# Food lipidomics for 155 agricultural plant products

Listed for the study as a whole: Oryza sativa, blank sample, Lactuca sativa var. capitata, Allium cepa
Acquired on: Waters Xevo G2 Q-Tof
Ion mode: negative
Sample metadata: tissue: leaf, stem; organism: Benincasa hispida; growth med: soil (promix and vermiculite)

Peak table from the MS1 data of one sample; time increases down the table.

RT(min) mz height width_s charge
5.42 981.566 2.3e2 2 -
5.42 124.055 2.2e2 5 -
5.42 841.575 7.4e2 3 -
5.42 815.601 7.2e2 2 -
5.42 824.542 4.2e2 3 -
5.42 299.201 4.1e2 3 -
5.42 969.524 2.5e2 4 -
5.42 673.580 4.7e2 4 -
5.42 693.453 4.6e2 6 -
5.42 684.605 4.0e2 3 -
5.42 1014.561 3.9e2 5 -
5.42 990.494 2.8e2 3 -
5.42 134.038 2.8e2 6 -
5.42 123.054 2.5e2 2 -
5.42 886.637 2.4e2 2 -
5.42 144.875 2.3e2 2 -
5.42 134.894 2.2e2 2 -
5.43 863.647 7.5e2 5 -
5.43 986.660 4.6e2 5 -
5.43 829.595 3.8e2 2 -
5.43 674.567 3.0e2 4 -
5.43 924.652 3.0e2 4 -
5.43 857.604 3.5e2 2 -
5.43 908.703 2.8e2 2 -
5.43 101.937 2.6e2 3 -
5.43 941.696 2.5e2 2 -
5.43 636.600 2.2e2 2 -
5.44 667.613 7.3e2 4 -
5.44 467.445 6.6e2 5 -
5.44 909.694 5.3e2 3 -
5.44 670.452 4.4e2 3 -
5.44 890.688 3.5e2 4 -
5.44 763.621 3.1e2 3 -
5.44 121.040 3.1e2 7 -
5.44 801.537 4.7e2 2 -
5.44 751.621 4.5e2 2 -
5.44 909.678 4.3e2 4 1
5.44 864.647 4.1e2 4 -
5.44 701.592 3.5e2 2 -
5.45 844.615 4.9e2 3 -
5.45 938.662 3.7e2 4 1
5.45 148.051 3.2e2 2 -
5.45 123.058 2.4e2 4 -
5.45 942.572 2.2e2 2 -
5.45 124.051 2.0e2 3 -
5.45 922.623 6.9e2 5 1
5.45 940.533 6.5e2 3 -
5.45 695.470 4.9e2 6 -
5.45 966.580 2.9e2 2 -
5.45 151.050 2.6e2 2 -
5.45 940.679 2.2e2 4 -
5.45 987.666 1.9e2 5 -
5.46 320.717 6.5e2 2 -
5.46 952.530 5.0e2 3 -
5.46 856.612 4.5e2 5 -
5.46 101.933 2.3e2 8 -
5.46 493.463 7.0e2 3 -
5.46 813.634 4.3e2 3 -
5.47 1002.735 4.8e2 4 1
5.47 884.633 4.5e2 3 -
5.47 767.636 4.3e2 2 -
5.47 697.474 2.0e2 5 -
5.47 795.594 7.2e2 5 -
5.47 985.653 5.5e2 6 -
5.47 976.733 3.4e2 3 -
5.47 1011.556 2.2e2 2 -
5.48 840.575 6.8e2 7 1
5.48 800.546 4.3e2 7 -
5.48 1004.509 2.5e2 4 -
5.48 134.897 3.6e2 5 -
5.48 159.982 2.6e2 3 -
5.48 966.596 2.6e2 2 -
5.48 693.453 4.2e2 8 -
5.48 144.925 3.4e2 1 -
5.48 857.611 3.4e2 3 -
5.48 199.806 2.6e2 2 -
5.48 494.469 2.4e2 3 -
5.49 874.657 4.5e2 3 -
5.49 467.452 4.0e2 2 -
5.49 955.509 3.0e2 3 -
5.49 409.406 2.4e2 2 -
5.49 692.445 2.2e2 4 -
5.49 954.522 5.2e2 2 -
5.49 1052.540 3.1e2 2 -
5.49 142.883 3.1e2 6 -
5.49 694.446 2.7e2 1 -
5.50 1000.734 5.7e2 5 -
5.50 764.586 1.9e2 2 -
5.50 954.660 3.7e2 1 -
5.51 1002.747 4.0e2 3 -
5.51 824.550 3.3e2 2 -
5.51 622.469 2.8e2 2 -
5.51 1003.704 2.1e2 2 -
5.51 1016.666 4.6e2 5 1
5.51 805.579 2.2e2 2 -
5.51 861.591 4.3e2 3 -
5.51 107.028 3.5e2 2 -
5.52 856.686 6.8e2 3 1
5.52 857.701 2.2e2 4 -
5.55 958.563 3.0e2 6 -
5.57 981.541 4.5e2 6 -
5.57 936.511 3.8e2 5 -
5.57 985.537 3.7e2 6 -
5.58 219.846 5.8e2 7 -
5.58 962.549 5.3e2 5 -
5.58 199.809 5.0e2 6 -
5.58 1050.539 2.8e2 7 -
5.58 1027.566 2.2e2 4 -
5.58 1017.563 2.0e2 6 -
5.58 1036.573 2.0e2 6 -
5.60 1011.565 6.0e2 6 1
5.60 961.558 5.6e2 8 -
5.60 1002.559 4.8e2 5 -
5.60 1022.498 2.8e2 7 -
5.60 1096.484 2.7e2 5 -
5.60 1033.557 2.5e2 7 -
5.60 1019.569 2.2e2 5 -
5.60 221.845 1.9e2 10 -
5.61 967.536 4.7e2 6 -
5.61 1022.536 2.9e2 7 -
5.61 966.541 2.7e2 9 -
5.61 826.674 2.4e2 6 -
5.62 199.806 5.2e2 9 -
5.62 980.557 4.7e2 5 -
5.62 993.529 3.5e2 5 -
5.64 701.607 6.3e2 5 -
5.64 980.707 4.3e2 6 -
5.64 1008.527 3.8e2 6 -
5.64 965.536 2.7e2 8 -
5.65 829.596 2.2e2 5 -
5.65 895.674 2.1e2 3 -
5.67 1053.731 7.2e2 7 -
5.67 979.710 4.1e2 7 -
5.67 886.653 3.8e2 10 -
5.67 821.643 2.8e2 6 -
5.70 862.472 4.8e2 8 -
5.70 137.007 2.1e2 10 -
5.73 669.444 7.0e2 12 -
5.73 816.528 4.2e2 8 -
5.73 130.043 2.4e2 11 -
5.76 968.665 6.4e2 9 -
5.76 797.608 5.9e2 9 -
5.78 872.714 5.9e2 5 -
5.78 954.728 2.0e2 6 -
5.80 101.937 2.7e2 5 -
5.80 1001.679 2.1e2 4 -
5.81 195.812 4.8e2 4 -
5.81 955.722 3.7e2 8 -
5.81 1003.748 2.9e2 2 -
5.81 876.640 2.5e2 9 -
5.81 1033.704 2.4e2 4 -
5.82 898.642 4.4e2 5 -
5.82 960.718 2.5e2 6 -
5.82 1073.756 2.4e2 1 -
5.82 1031.680 6.6e2 3 -
5.82 121.037 2.1e2 3 -
5.83 874.625 4.2e2 2 -
5.83 219.847 3.0e2 2 -
5.83 199.804 2.8e2 2 -
5.83 954.531 2.1e2 2 -
5.83 899.650 3.2e2 2 -
5.83 886.686 2.9e2 5 -
5.83 919.721 2.6e2 1 -
5.84 1007.733 4.6e2 4 -
5.84 847.636 4.2e2 2 -
5.84 695.469 3.6e2 2 -
5.84 670.449 2.2e2 2 -
5.84 798.610 5.5e2 3 -
5.84 144.885 5.2e2 2 -
5.84 1131.707 4.1e2 1 -
5.84 1008.713 3.4e2 2 -
5.84 801.597 3.4e2 1 -
5.84 672.463 2.0e2 2 -
5.85 981.731 6.8e2 2 -
5.85 1002.739 2.8e2 3 -
5.85 320.723 2.7e2 4 -
5.85 693.457 4.8e2 6 -
5.85 782.597 4.6e2 4 -
5.85 860.635 1.9e2 4 -
5.86 797.642 5.4e2 3 -
5.86 1194.699 4.6e2 4 -
5.86 1132.708 4.6e2 3 -
5.86 322.714 3.3e2 5 -
5.86 106.042 2.4e2 8 -
5.87 872.638 4.2e2 5 -
5.87 802.559 3.2e2 4 -
5.88 766.663 6.6e2 5 -
5.88 299.199 4.5e2 10 -
5.88 101.933 3.7e2 6 -
5.88 722.622 3.3e2 4 -
5.88 828.584 2.6e2 4 -
5.88 756.653 2.2e2 5 -
5.89 768.658 4.9e2 5 -
5.89 951.529 4.3e2 5 -
5.89 952.502 3.8e2 5 -
5.89 219.842 2.7e2 5 -
5.89 802.580 2.6e2 4 -
5.89 940.531 2.1e2 3 -
5.90 195.811 5.3e2 14 -
5.90 847.612 4.5e2 4 -
